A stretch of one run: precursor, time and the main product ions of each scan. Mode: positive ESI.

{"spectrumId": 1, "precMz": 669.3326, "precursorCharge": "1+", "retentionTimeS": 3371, "MZ": [277.3359, 295.3105, 340.0770, 651.0356, 652.3160], "abundance": [9, 86, 27, 14, 100]}

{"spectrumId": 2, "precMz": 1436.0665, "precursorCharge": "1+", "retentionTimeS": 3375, "MZ": [184.0733, 222.0075, 239.2365, 260.9746, 276.0284, 356.7679, 440.4784, 577.5175, 578.5209, 607.7853, 1159.5808, 1185.2001, 1215.7419, 1269.7239], "abundance": [24, 5, 8, 6, 5, 5, 5, 100, 97, 6, 9, 10, 5, 12]}

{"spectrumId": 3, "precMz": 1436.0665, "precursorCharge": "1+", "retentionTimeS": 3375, "MZ": [577.6117, 578.6066, 718.6050, 719.6316], "abundance": [100, 91, 67, 59]}

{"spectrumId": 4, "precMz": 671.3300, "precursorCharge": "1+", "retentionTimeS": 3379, "MZ": [277.3389, 295.2491, 296.3405, 297.3104, 339.9881, 341.1259, 342.0159, 652.6565, 653.6919, 654.3615], "abundance": [5, 48, 21, 23, 11, 6, 15, 5, 23, 100]}

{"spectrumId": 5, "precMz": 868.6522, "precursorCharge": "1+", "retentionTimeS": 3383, "MZ": [246.1644, 479.4239, 482.4316, 504.4792, 613.6433, 683.6869, 685.6320, 727.8053, 736.7476, 737.7787, 808.7728, 809.6587, 810.8195, 850.8149], "abundance": [10, 7, 7, 17, 23, 100, 13, 9, 10, 10, 17, 9, 35, 31]}

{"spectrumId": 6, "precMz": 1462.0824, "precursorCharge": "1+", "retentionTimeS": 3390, "MZ": [184.0732, 265.2514, 308.0663, 396.4164, 408.1441, 577.5176, 603.5339, 708.9458, 967.6478, 1160.7351, 1200.7789, 1268.6530, 1319.3507], "abundance": [15, 14, 7, 5, 5, 93, 100, 4, 5, 5, 4, 6, 5]}

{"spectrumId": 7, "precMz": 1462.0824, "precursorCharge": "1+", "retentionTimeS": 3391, "MZ": [577.6110, 603.6410, 718.6650, 744.0160, 744.6667], "abundance": [65, 100, 38, 8, 56]}

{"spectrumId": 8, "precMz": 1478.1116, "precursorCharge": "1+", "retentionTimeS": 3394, "MZ": [692.8036, 718.6580, 732.8168, 734.7002, 760.6796, 761.7550, 774.8802, 786.7167, 900.8119, 943.8097, 1419.1636], "abundance": [14, 58, 8, 10, 100, 7, 11, 9, 4, 14, 5]}

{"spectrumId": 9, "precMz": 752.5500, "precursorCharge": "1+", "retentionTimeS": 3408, "MZ": [359.3349, 360.3133, 361.3316, 363.3449, 364.3353, 365.3070, 366.3762, 390.3635, 391.3543, 392.3501, 393.3431, 394.3721, 611.6742, 734.6749], "abundance": [10, 20, 13, 8, 15, 19, 10, 23, 9, 57, 70, 42, 100, 53]}

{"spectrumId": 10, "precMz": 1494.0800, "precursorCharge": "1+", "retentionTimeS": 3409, "MZ": [603.6350, 627.6432, 732.7462, 733.7593, 734.6864, 744.6509, 748.6902, 750.6704, 760.7126, 761.6848, 768.6691, 774.6772, 787.7773, 994.9611], "abundance": [73, 11, 25, 23, 82, 44, 15, 48, 100, 19, 14, 18, 8, 10]}

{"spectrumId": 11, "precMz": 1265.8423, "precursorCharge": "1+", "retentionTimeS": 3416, "MZ": [613.5231, 768.7852, 794.8855, 799.6993, 826.7751, 957.9387, 958.9221, 1009.8630, 1092.9792, 1113.1256, 1138.3722, 1159.7261, 1205.2446, 1230.2184], "abundance": [58, 84, 51, 58, 52, 100, 40, 46, 81, 72, 40, 33, 37, 32]}

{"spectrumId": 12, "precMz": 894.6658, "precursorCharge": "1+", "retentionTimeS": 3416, "MZ": [605.8093, 638.7489, 639.6874, 709.7754, 711.5983, 753.7883, 761.8032, 762.7313, 763.7238, 773.7108, 818.7883, 835.4895, 836.8116, 876.7686], "abundance": [6, 9, 24, 34, 17, 13, 9, 39, 100, 5, 6, 21, 41, 40]}

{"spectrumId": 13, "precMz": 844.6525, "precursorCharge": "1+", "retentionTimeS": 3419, "MZ": [184.1185, 587.6307, 588.4851, 589.6782, 658.7473, 659.6989, 703.6562, 785.6849, 786.8130, 826.9235], "abundance": [9, 5, 4, 12, 5, 100, 32, 13, 88, 8]}

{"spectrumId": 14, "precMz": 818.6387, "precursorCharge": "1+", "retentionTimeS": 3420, "MZ": [184.0788, 563.7341, 633.7251, 677.6700, 759.6847, 760.7368, 775.7041, 800.7903], "abundance": [45, 8, 100, 65, 19, 14, 7, 18]}

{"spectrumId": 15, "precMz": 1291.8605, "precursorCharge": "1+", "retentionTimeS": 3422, "MZ": [584.7123, 602.7670, 984.7656, 997.9454, 998.9130, 999.9565, 1000.9319, 1075.8916, 1089.0715, 1109.0259, 1233.2500, 1248.2230, 1259.9943, 1274.2769], "abundance": [7, 5, 6, 14, 54, 81, 100, 5, 14, 6, 5, 9, 6, 12]}

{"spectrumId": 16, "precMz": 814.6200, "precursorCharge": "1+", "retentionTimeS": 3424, "MZ": [184.0277, 185.0095, 186.0154, 629.7603, 755.6256, 771.7229], "abundance": [100, 23, 10, 4, 11, 5]}

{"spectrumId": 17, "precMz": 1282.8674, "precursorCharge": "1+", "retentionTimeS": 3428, "MZ": [532.7799, 787.5970, 812.9631, 836.0349, 907.1520, 943.9226, 975.8514, 991.8285, 1054.4116, 1083.9600, 1205.7617, 1224.9829, 1264.5214, 1265.3815], "abundance": [47, 40, 31, 34, 28, 23, 34, 28, 100, 23, 44, 39, 24, 65]}

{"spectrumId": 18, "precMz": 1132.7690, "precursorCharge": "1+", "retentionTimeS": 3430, "MZ": [294.3607, 309.3012, 327.2824, 556.5540, 581.3209, 711.3064, 723.0076, 743.5873, 784.6094, 822.8899, 952.8967, 970.8713, 1021.1587, 1115.1245], "abundance": [28, 41, 24, 24, 21, 20, 27, 25, 29, 20, 23, 32, 35, 100]}

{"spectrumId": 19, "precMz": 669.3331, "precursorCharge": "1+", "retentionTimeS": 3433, "MZ": [277.2918, 295.2839, 340.0469, 613.5701, 650.7324, 652.2157], "abundance": [8, 71, 23, 6, 18, 100]}

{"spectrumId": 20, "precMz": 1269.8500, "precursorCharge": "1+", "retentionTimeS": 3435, "MZ": [620.3633, 643.6769, 718.7809, 731.7334, 760.7662, 834.8834, 850.1476, 900.7561, 997.1439, 1211.2097, 1227.1443, 1233.9780, 1237.7482, 1252.1160], "abundance": [59, 26, 52, 26, 100, 39, 22, 28, 31, 30, 41, 50, 24, 86]}

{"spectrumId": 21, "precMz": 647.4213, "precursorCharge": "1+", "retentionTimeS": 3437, "MZ": [479.2330, 535.2960, 591.3589, 647.4218], "abundance": [18, 65, 100, 72]}

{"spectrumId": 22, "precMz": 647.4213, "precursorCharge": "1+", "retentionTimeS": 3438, "MZ": [535.4141, 591.4549, 592.2087], "abundance": [10, 100, 5]}

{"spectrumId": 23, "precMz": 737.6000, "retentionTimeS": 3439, "MZ": [184.0789, 185.0485, 198.2154, 283.2968, 316.2955, 338.3988, 340.4214, 481.4759, 540.5358, 613.7058, 662.6594, 705.8077, 719.8760], "abundance": [9, 5, 11, 10, 7, 6, 100, 88, 36, 9, 77, 4, 5]}

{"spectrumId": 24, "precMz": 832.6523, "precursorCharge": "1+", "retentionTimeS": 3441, "MZ": [146.9816, 184.0731, 627.5342, 649.5144, 773.5037], "abundance": [21, 100, 7, 43, 7]}

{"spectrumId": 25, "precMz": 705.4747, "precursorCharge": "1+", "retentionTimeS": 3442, "MZ": [184.0634, 185.1128, 227.1894, 228.1608, 255.2238, 283.2611, 311.3102, 366.2899, 564.6618, 645.6872, 647.7542, 649.5881, 686.7012, 687.7135], "abundance": [100, 10, 23, 5, 7, 9, 42, 5, 10, 7, 7, 14, 25, 34]}

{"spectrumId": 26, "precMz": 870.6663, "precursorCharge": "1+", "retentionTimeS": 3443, "MZ": [184.1277, 307.2760, 309.2703, 615.7419, 685.7822, 729.6754, 783.6063, 810.8524, 811.6669, 812.7876, 835.7744, 838.8116, 852.9476, 853.7543], "abundance": [11, 52, 97, 12, 83, 100, 7, 9, 22, 24, 6, 10, 36, 10]}

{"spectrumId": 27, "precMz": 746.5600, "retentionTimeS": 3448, "MZ": [184.0165, 184.9834, 603.6052, 604.6560, 605.6414], "abundance": [100, 11, 6, 13, 55]}

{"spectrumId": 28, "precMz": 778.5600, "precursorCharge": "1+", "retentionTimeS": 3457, "MZ": [184.0380, 185.0069, 186.0182, 385.3299, 386.3181, 387.3115, 389.3669, 390.3065, 392.3407, 393.3225, 394.3344, 637.6654, 759.7496, 760.6819], "abundance": [24, 11, 9, 17, 33, 23, 14, 37, 71, 100, 54, 11, 14, 78]}

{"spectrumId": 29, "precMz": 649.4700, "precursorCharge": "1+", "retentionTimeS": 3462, "MZ": [480.2756, 481.2472, 495.2650, 535.3289, 536.3365, 537.3454, 592.4039, 593.4096], "abundance": [4, 31, 10, 5, 49, 100, 9, 42]}

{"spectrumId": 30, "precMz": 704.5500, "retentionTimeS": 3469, "MZ": [184.0730, 185.0768, 313.2732, 314.2756, 315.2801, 339.2892, 340.2926, 341.2952, 364.2590, 365.2636, 366.2668], "abundance": [100, 5, 6, 8, 6, 49, 80, 45, 9, 12, 7]}

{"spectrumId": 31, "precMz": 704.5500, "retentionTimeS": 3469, "MZ": [184.0582, 339.3391, 340.3305, 341.3416, 364.3279, 365.3056, 366.3204, 390.3145, 391.3359, 392.3339, 563.6223, 685.6865, 686.6686], "abundance": [6, 14, 24, 17, 66, 100, 52, 7, 13, 9, 11, 8, 32]}

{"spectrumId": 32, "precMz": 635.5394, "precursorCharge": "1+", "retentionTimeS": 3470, "MZ": [307.2987, 523.3646, 579.4343, 617.7192, 618.6092], "abundance": [28, 11, 100, 11, 7]}

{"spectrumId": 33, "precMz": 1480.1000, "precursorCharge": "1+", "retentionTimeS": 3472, "MZ": [392.3032, 393.2856, 703.6116, 704.7769, 718.6979, 720.7739, 734.7002, 746.7388, 760.6895, 761.7389, 774.7581, 776.6158, 777.6942, 778.6910], "abundance": [20, 17, 18, 13, 14, 100, 19, 13, 85, 15, 21, 69, 88, 74]}

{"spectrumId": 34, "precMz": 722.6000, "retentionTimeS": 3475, "MZ": [184.0801, 185.0270], "abundance": [100, 25]}

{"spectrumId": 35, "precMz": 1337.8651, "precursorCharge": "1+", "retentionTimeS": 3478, "MZ": [550.5049, 706.7070, 709.4209, 745.7614, 757.5901, 770.7349, 771.6484, 786.7236, 800.8544, 971.8107, 972.7638, 1116.9329, 1117.8604, 1320.1533], "abundance": [25, 29, 32, 34, 28, 82, 49, 88, 86, 36, 33, 36, 43, 100]}

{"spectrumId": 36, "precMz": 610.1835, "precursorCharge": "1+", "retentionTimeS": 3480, "MZ": [149.0449, 167.0554, 221.0842, 239.0948, 281.0512, 285.0096, 299.0618, 344.9766, 355.0697, 400.9848, 415.0365, 418.9953], "abundance": [16, 5, 26, 17, 13, 28, 22, 5, 100, 11, 11, 8]}

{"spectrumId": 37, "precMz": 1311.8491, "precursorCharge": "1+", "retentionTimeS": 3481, "MZ": [566.9620, 744.6753, 745.6631, 746.7045, 760.7125, 768.4691, 774.7623, 783.8483, 874.8228, 947.5144, 1027.8113, 1055.8247, 1280.6798, 1294.0527], "abundance": [8, 100, 10, 83, 15, 7, 19, 9, 10, 9, 10, 14, 10, 28]}

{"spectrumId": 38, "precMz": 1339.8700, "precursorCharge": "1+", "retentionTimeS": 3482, "MZ": [309.3554, 566.8861, 600.7660, 608.6465, 630.6317, 746.9056, 756.6266, 772.7876, 773.7831, 774.7729, 800.7483, 884.6876, 1184.2229, 1308.2865], "abundance": [6, 15, 10, 6, 7, 7, 6, 8, 10, 100, 20, 6, 7, 10]}

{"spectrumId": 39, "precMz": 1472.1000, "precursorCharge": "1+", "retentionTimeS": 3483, "MZ": [364.2991, 629.6766, 702.7618, 770.0803, 770.7214, 992.9960], "abundance": [5, 100, 21, 15, 75, 12]}

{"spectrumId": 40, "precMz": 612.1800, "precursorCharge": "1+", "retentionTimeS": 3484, "MZ": [149.0447, 221.0839, 223.0802, 239.0943, 281.0509, 285.0092, 287.0065, 299.0613, 301.0586, 355.0695, 356.0700, 357.0670, 402.9822, 417.0342], "abundance": [23, 30, 11, 17, 11, 24, 18, 19, 16, 62, 39, 100, 13, 12]}

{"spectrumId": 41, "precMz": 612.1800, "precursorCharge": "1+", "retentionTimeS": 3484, "MZ": [221.0918, 355.1278, 356.1177, 357.0831, 357.6986, 373.1632, 579.2246, 595.2031], "abundance": [4, 61, 42, 100, 5, 6, 9, 5]}

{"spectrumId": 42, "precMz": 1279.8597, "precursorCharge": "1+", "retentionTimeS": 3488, "MZ": [313.3426, 627.5496, 631.9348, 645.4919, 671.8558, 706.3547, 895.0801, 970.9396, 1079.9320, 1194.2329, 1206.2594, 1244.3694, 1248.3198, 1263.1616], "abundance": [30, 27, 100, 41, 27, 39, 34, 46, 28, 46, 38, 34, 26, 33]}

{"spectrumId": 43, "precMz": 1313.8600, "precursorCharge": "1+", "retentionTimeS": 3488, "MZ": [568.5803, 744.8005, 745.8074, 746.7278, 747.7928, 748.7697, 774.7737, 1022.9432, 1057.8351, 1296.2031], "abundance": [7, 7, 13, 100, 27, 8, 23, 31, 6, 6]}

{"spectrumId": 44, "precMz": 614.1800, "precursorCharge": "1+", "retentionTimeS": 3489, "MZ": [149.0447, 151.0414, 221.0840, 223.0804, 241.0912, 283.0481, 285.0093, 287.0065, 301.0587, 355.0696, 356.0705, 357.0671, 358.0673, 359.0648], "abundance": [30, 15, 27, 26, 17, 15, 19, 44, 29, 17, 25, 100, 48, 61]}

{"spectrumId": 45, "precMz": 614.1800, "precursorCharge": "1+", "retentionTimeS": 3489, "MZ": [283.0423, 355.1137, 356.1274, 357.1144, 358.1153, 359.0917, 373.1485, 375.1969, 581.1725, 597.1329], "abundance": [6, 21, 30, 100, 55, 66, 5, 4, 12, 10]}

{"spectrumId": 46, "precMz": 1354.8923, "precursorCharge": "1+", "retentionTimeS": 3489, "MZ": [567.6857, 731.8422, 746.7922, 747.8215, 748.5017, 760.7723, 770.8416, 771.7719, 773.7128, 786.8441, 787.8125, 788.7385, 813.6681, 1337.2041], "abundance": [7, 6, 22, 24, 6, 9, 33, 15, 7, 100, 58, 11, 8, 17]}

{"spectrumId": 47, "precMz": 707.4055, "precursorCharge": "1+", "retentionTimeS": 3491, "MZ": [184.0945, 322.0745, 333.4036, 351.4034, 565.6967, 566.6862, 688.8738, 690.3163], "abundance": [34, 29, 26, 100, 13, 11, 7, 68]}

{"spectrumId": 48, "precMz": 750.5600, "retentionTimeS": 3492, "MZ": [120.9660, 164.0081, 184.0731, 185.0768, 186.0775, 359.2583, 361.2737, 387.2889, 587.5380, 609.5202, 707.4975], "abundance": [9, 20, 100, 28, 24, 8, 6, 15, 6, 7, 23]}

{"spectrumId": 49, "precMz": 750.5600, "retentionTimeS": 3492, "MZ": [184.0193, 185.0048, 186.0293, 359.2952, 361.3561, 364.3033, 387.3312, 390.3110, 392.3282, 412.3252, 609.6722, 663.6299, 707.6089, 732.6677], "abundance": [52, 19, 13, 22, 16, 100, 43, 66, 95, 9, 20, 11, 98, 48]}

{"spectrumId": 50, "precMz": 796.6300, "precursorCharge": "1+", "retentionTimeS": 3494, "MZ": [184.0183, 184.9552, 613.5974, 655.6736, 737.6324], "abundance": [58, 4, 6, 100, 36]}

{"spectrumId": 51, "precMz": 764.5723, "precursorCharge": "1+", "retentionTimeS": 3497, "MZ": [102.1278, 184.0731, 185.0767, 186.0774, 387.2889], "abundance": [100, 78, 19, 9, 10]}

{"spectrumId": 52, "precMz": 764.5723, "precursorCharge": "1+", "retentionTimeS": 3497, "MZ": [184.0748, 185.0508, 186.0436, 359.4078, 378.3587, 387.3563, 406.3940, 579.6780, 623.6470, 663.6416, 746.6066], "abundance": [100, 24, 11, 4, 96, 41, 20, 21, 23, 11, 28]}

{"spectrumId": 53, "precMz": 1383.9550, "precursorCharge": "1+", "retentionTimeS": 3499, "MZ": [514.6096, 571.9106, 820.8604, 968.5205, 979.6328, 1021.0095, 1025.0607, 1229.5142, 1279.8723, 1359.3706], "abundance": [47, 95, 64, 31, 32, 51, 100, 74, 17, 97]}

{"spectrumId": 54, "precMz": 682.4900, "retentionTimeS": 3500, "MZ": [408.2482, 416.3282, 482.6816, 576.8976, 584.7896, 604.8932, 626.6993, 637.8390, 646.9599, 654.7847, 664.0967, 664.8874, 665.7436, 673.7416], "abundance": [17, 16, 25, 22, 17, 14, 25, 16, 16, 27, 26, 100, 75, 19]}

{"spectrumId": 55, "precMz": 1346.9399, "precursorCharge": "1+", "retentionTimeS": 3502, "MZ": [584.7650, 656.7875, 657.9338, 696.4711, 720.5496, 741.7227, 762.6658, 763.9206, 860.9976, 1055.7528, 1130.0353, 1144.2128, 1329.3755, 1346.9469], "abundance": [27, 27, 32, 73, 63, 24, 97, 25, 13, 29, 38, 47, 65, 100]}

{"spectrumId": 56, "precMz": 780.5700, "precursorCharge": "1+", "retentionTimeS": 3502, "MZ": [387.3469, 388.3367, 389.4075, 390.3921, 391.3256, 392.3357, 393.3510, 394.3360, 419.4562, 638.7040, 639.6797, 761.6658, 762.7247], "abundance": [19, 38, 23, 6, 6, 60, 100, 55, 4, 12, 97, 5, 38]}

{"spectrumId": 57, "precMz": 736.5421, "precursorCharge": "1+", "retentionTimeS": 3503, "MZ": [184.0732, 185.0766, 186.0775, 294.3152, 295.3186, 296.3218, 495.2634, 551.3273, 607.3900, 736.5521], "abundance": [100, 28, 9, 45, 44, 10, 5, 9, 7, 5]}

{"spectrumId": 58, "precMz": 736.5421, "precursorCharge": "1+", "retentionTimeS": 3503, "MZ": [184.0390, 185.0434, 294.3273, 296.3129, 607.5504, 663.5609], "abundance": [57, 13, 35, 10, 7, 100]}

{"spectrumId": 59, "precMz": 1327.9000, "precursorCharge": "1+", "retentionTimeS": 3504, "MZ": [439.3419, 495.3955, 496.3383, 497.4080, 551.4814, 552.5247, 553.4420, 607.4861, 608.4322, 609.5750, 663.5908, 664.5869, 665.5444], "abundance": [7, 24, 26, 13, 22, 28, 5, 13, 17, 31, 66, 100, 38]}

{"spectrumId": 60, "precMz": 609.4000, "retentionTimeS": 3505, "MZ": [440.2074, 441.2081, 495.2671, 496.2681, 497.2716, 552.3314, 553.3341, 609.3979], "abundance": [7, 10, 4, 51, 100, 17, 69, 14]}

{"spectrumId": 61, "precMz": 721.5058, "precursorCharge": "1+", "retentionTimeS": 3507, "MZ": [184.0821, 184.9966, 579.6917, 580.7706], "abundance": [100, 13, 9, 29]}

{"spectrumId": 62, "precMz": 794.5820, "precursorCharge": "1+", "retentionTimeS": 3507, "MZ": [184.1081, 508.6132, 526.4491, 653.6996, 735.7384], "abundance": [100, 6, 16, 96, 8]}

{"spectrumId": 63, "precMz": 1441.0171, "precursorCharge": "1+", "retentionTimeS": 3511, "MZ": [655.4382, 708.9095, 720.8246, 739.6730, 787.7550, 856.2505, 925.7405, 1091.9119, 1175.5299, 1291.2086, 1335.5782, 1382.3694, 1423.0520, 1424.2330], "abundance": [5, 24, 100, 8, 7, 5, 6, 10, 9, 11, 4, 11, 33, 8]}

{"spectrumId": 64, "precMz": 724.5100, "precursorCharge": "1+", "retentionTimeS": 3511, "MZ": [184.0591, 184.9696, 186.0387, 311.3239, 361.3735, 364.3362, 386.2112, 583.6317, 599.7096, 600.6880, 664.5854, 665.5289, 681.6205, 706.6727], "abundance": [8, 6, 5, 28, 13, 34, 9, 5, 7, 5, 27, 56, 100, 14]}

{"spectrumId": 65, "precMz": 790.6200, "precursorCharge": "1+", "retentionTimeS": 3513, "MZ": [184.0849, 185.0659, 186.0507, 406.4556, 605.6650, 747.7058, 772.8088], "abundance": [98, 28, 10, 9, 100, 8, 6]}

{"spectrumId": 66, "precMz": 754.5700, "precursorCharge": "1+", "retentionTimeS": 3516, "MZ": [361.3058, 362.3033, 363.3174, 392.3461, 393.3396, 394.3195, 613.6279, 736.6707], "abundance": [15, 27, 15, 67, 100, 60, 81, 46]}

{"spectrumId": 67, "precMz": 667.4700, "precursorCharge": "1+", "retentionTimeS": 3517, "MZ": [441.2106, 442.2137, 495.2400, 496.2641, 497.2699, 498.2743, 499.2768, 551.3144, 553.3377, 554.3367, 555.3408, 586.1624, 610.3930, 611.4016], "abundance": [9, 9, 12, 13, 50, 100, 79, 6, 21, 68, 86, 6, 14, 36]}

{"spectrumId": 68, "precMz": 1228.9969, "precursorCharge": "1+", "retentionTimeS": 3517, "MZ": [495.5357, 536.6729, 578.3842, 725.6862, 759.6954, 763.7445, 788.7817, 789.9580, 790.6053, 831.6775, 1076.8994, 1116.9613, 1152.8107, 1200.1411], "abundance": [44, 23, 46, 58, 26, 26, 100, 84, 46, 29, 71, 20, 37, 94]}

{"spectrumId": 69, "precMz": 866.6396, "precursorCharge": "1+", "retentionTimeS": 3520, "MZ": [184.1512, 185.1068, 186.1230, 204.2602, 262.0771, 506.4755, 577.7188, 601.6665, 611.7411, 681.7325, 768.9391, 806.7634, 848.9336, 849.9091], "abundance": [100, 28, 13, 10, 26, 12, 6, 6, 23, 94, 8, 14, 27, 7]}

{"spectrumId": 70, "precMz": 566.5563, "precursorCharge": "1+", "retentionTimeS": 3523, "MZ": [310.3465, 548.6897, 549.6781], "abundance": [5, 100, 12]}

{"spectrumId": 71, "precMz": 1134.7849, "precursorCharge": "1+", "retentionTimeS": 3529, "MZ": [320.1905, 498.4166, 532.6007, 630.8716, 732.5704, 774.8658, 810.7262, 850.5690, 865.2118, 977.1637, 1076.0300, 1077.2527, 1102.7279, 1118.0469], "abundance": [19, 19, 26, 28, 56, 43, 22, 80, 42, 30, 23, 32, 40, 100]}

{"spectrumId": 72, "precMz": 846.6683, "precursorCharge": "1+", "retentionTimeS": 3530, "MZ": [184.0801, 283.3217, 508.4744, 590.9258, 591.6949, 659.8568, 661.7266, 662.3678, 663.6979, 705.6965, 787.6178, 788.7504, 828.7928, 829.8542], "abundance": [94, 19, 9, 7, 14, 7, 87, 7, 7, 73, 58, 100, 30, 11]}

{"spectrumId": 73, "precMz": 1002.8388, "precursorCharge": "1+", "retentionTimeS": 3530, "MZ": [309.2785, 311.2940, 340.3932], "abundance": [12, 16, 100]}

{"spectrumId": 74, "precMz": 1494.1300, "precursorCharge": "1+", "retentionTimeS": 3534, "MZ": [95.0855, 124.9999, 184.0731, 605.5472, 606.5520, 607.5551], "abundance": [4, 7, 100, 12, 15, 8]}

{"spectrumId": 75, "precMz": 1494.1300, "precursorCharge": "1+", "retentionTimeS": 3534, "MZ": [605.6630, 606.6501, 607.6556, 746.0178, 746.7147, 747.6757, 748.6500], "abundance": [67, 100, 46, 6, 41, 63, 38]}

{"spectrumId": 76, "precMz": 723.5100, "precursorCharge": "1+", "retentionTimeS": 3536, "MZ": [107.0136, 184.0732, 185.0766, 186.0768, 460.6602, 496.2479, 512.1907, 532.7451, 551.3303, 552.3248, 607.3757, 611.4192, 617.3193, 667.4802], "abundance": [6, 100, 38, 20, 6, 9, 6, 7, 8, 7, 7, 11, 6, 9]}

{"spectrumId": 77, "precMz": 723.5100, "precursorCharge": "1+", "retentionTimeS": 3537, "MZ": [184.1614, 185.0786, 186.0788, 599.7906, 608.5029, 663.5651, 664.6040, 667.6519, 704.9653, 705.8054, 706.7266], "abundance": [39, 18, 4, 9, 5, 29, 100, 23, 6, 6, 5]}

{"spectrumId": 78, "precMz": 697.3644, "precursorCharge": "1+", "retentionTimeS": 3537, "MZ": [305.3231, 323.3476, 340.0273, 566.7074, 678.8593, 680.3013], "abundance": [19, 100, 29, 8, 7, 80]}

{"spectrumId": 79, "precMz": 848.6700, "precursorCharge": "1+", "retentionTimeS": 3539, "MZ": [184.0166, 246.0706, 663.6788, 665.7096, 707.6880, 788.7972, 789.6552, 790.7212, 830.6949, 831.7186], "abundance": [43, 7, 10, 7, 100, 5, 44, 11, 19, 6]}

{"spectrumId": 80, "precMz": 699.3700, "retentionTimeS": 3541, "MZ": [305.3215, 323.3777, 324.3476, 325.3542, 340.0745, 341.2045, 342.0981, 568.7237, 680.5835, 681.7235, 682.4431], "abundance": [13, 58, 44, 43, 13, 14, 20, 13, 9, 50, 100]}

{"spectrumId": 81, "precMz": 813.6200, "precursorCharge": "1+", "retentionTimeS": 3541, "MZ": [184.0822, 185.0205, 628.6520, 753.7996, 754.6787, 795.8842], "abundance": [100, 17, 7, 6, 21, 14]}

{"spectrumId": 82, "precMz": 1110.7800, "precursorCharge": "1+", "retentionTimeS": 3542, "MZ": [352.3562, 384.4129, 498.5049, 500.3974, 536.3807, 644.8738, 700.1167, 828.6110, 840.8652, 1022.9346, 1051.0754, 1068.1451, 1078.9231, 1093.0625], "abundance": [32, 32, 25, 46, 29, 28, 28, 30, 25, 26, 30, 58, 33, 100]}

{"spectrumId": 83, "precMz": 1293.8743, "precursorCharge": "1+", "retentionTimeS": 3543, "MZ": [586.7271, 604.8121, 667.6119, 671.6011, 766.7170, 807.5457, 928.9238, 991.8644, 1038.1466, 1090.9275, 1109.1637, 1179.3937, 1206.3917, 1276.2697], "abundance": [27, 100, 7, 8, 20, 9, 82, 22, 9, 88, 8, 10, 8, 38]}

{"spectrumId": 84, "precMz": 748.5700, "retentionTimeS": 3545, "MZ": [184.0492, 605.6638, 606.7355, 607.6469, 608.2668], "abundance": [17, 9, 12, 100, 5]}

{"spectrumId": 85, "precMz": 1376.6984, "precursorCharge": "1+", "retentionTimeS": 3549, "MZ": [720.6055, 750.6839, 790.0360, 790.7809, 791.8848, 792.8557, 1018.9714, 1026.8984, 1086.2844, 1173.0886, 1206.4150, 1235.2195, 1245.3127, 1356.4227], "abundance": [56, 27, 25, 82, 100, 18, 25, 33, 25, 100, 28, 46, 22, 29]}

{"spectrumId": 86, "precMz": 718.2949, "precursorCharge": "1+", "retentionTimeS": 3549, "MZ": [184.0467, 339.3083, 340.2939, 364.2839, 365.3816, 378.3033, 379.3000, 380.2866, 392.3419, 393.3177, 576.6860, 577.5813, 699.6617, 700.6494], "abundance": [50, 19, 21, 5, 5, 100, 97, 13, 7, 7, 4, 84, 34, 14]}

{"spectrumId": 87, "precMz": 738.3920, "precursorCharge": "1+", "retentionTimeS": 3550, "MZ": [184.0714, 311.3807, 361.2782, 378.2927, 482.4676, 558.6338, 560.6666, 597.6893, 614.6779, 663.6360, 695.5997, 720.0051, 720.7108, 721.6655], "abundance": [9, 9, 31, 86, 17, 27, 9, 14, 10, 28, 100, 8, 43, 15]}

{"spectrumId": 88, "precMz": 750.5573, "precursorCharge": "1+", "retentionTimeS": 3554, "MZ": [184.0981, 361.3104, 364.2481, 387.3842, 390.3844, 392.3701, 606.6283, 607.6660, 608.6732, 609.6663, 649.8196, 663.5243, 707.6385, 732.7155], "abundance": [19, 8, 38, 19, 25, 22, 7, 37, 35, 100, 8, 11, 9, 17]}

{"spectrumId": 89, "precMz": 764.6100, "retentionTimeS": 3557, "MZ": [184.0731, 185.0767, 186.0773, 262.2525], "abundance": [100, 23, 10, 15]}

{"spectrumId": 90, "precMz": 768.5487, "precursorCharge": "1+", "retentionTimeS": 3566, "MZ": [627.6564, 709.6492, 725.6219], "abundance": [100, 24, 46]}

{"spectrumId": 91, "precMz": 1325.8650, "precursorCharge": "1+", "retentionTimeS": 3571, "MZ": [507.2817, 663.5890, 745.5118, 746.8162, 758.8341, 760.6127, 788.7891, 847.5187, 1064.2490, 1267.1921, 1290.0834, 1293.8518, 1308.0587, 1308.8417], "abundance": [6, 7, 6, 6, 7, 51, 100, 5, 5, 5, 5, 7, 9, 5]}

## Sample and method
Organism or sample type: Homo sapiens
MS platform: LTQ Orbitrap Velos
Material: primary lung fibroblasts
Treatment: mock infection (control)
Method: lipidomics LC-MS/MS, HSST3 column, positive mode
Time: 48 h
Study: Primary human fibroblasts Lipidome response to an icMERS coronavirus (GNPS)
